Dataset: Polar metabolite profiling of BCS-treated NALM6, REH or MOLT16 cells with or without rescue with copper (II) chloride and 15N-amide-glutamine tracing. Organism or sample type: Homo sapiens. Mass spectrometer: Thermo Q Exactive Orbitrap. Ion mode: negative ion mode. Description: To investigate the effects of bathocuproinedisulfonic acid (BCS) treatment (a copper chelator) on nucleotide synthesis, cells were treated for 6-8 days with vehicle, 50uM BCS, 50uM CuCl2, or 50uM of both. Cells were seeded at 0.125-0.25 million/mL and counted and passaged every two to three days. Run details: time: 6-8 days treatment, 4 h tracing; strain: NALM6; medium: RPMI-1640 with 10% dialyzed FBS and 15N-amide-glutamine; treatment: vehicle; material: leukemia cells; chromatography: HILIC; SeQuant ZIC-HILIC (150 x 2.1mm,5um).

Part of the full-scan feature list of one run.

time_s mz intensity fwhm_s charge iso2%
669 424.026 1.4e7 28 1 12
669 527.959 3.9e6 10 1 102
669 263.476 3.2e6 10 - -
670 566.046 4.8e6 11 1 5
670 456.994 2.7e6 18 - -
671 175.026 6.5e7 6 1 -
671 394.965 2.0e7 3 1 7
671 257.981 1.5e7 3 1 11
671 145.016 6.7e6 6 - -
671 138.987 3.3e6 6 - -
671 169.993 3.3e6 6 - -
671 306.986 3.1e6 4 1 -
675 423.023 9.1e7 17 - -
676 394.966 3.2e7 4 1 8
676 257.982 5.0e6 4 - -
676 306.986 3.5e6 3 1 10
677 135.032 2.0e8 19 - -
677 207.016 4.7e7 13 1 1
677 415.038 3.2e6 13 - -
678 437.019 2.6e6 27 1 -
681 163.026 6.7e6 16 1 4
681 105.020 4.7e6 13 1 -
681 75.009 3.7e6 18 - -
684 394.966 1.5e7 4 1 8
693 94.981 6.9e6 111 - -
696 335.007 5.2e6 12 1 -
696 119.000 1.1e7 15 1 1
697 145.016 4.3e6 55 - -
697 422.039 3.0e6 22 - -
706 425.039 1.1e7 10 1 -
709 165.042 7.1e7 15 1 1
709 209.031 3.9e7 15 1 2
709 427.054 1.1e7 9 1 4
709 88.988 7.2e6 4 - -
709 147.031 4.0e6 49 - -
711 426.058 3.0e6 9 - -
714 88.988 3.9e7 6 - -
716 307.012 6.7e6 12 1 3
717 88.988 5.7e7 8 1 1
717 220.940 4.2e6 11 - -
